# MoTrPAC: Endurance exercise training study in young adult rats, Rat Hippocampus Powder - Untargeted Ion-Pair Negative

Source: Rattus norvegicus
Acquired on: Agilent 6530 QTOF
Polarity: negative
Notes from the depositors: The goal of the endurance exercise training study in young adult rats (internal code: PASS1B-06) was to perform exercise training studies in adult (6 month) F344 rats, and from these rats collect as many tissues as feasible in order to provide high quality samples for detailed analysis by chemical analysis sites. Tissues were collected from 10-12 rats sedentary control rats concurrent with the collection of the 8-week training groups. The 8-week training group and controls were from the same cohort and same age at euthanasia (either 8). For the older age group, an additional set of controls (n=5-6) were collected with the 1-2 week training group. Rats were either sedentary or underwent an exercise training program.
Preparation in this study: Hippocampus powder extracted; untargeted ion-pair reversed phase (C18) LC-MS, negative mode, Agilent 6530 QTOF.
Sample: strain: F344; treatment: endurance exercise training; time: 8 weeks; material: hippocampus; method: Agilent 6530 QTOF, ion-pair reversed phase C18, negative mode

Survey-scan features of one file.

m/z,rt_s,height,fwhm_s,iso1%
447.271,1021,1.1e4,10,30
453.220,1021,5.6e3,10,24
589.518,1022,4.3e4,8,40
365.268,1022,4.1e4,9,24
368.242,1022,3.9e4,9,21
671.521,1022,1.0e4,7,43
674.496,1022,6.3e3,8,39
532.248,1022,5.6e3,10,26
1011.858,1023,4.6e3,11,67
916.472,1026,2.0e4,9,94
309.280,1028,5.4e3,7,21
1084.033,1030,1.4e4,10,102
1063.027,1031,4.8e4,9,108
1074.018,1031,2.4e4,9,103
1116.510,1031,9.6e3,9,108
1095.023,1031,7.2e3,9,115
1159.497,1032,5.3e3,10,37
729.646,1037,7.9e3,26,-
729.595,1037,6.4e3,13,-
729.632,1040,7.6e3,8,-
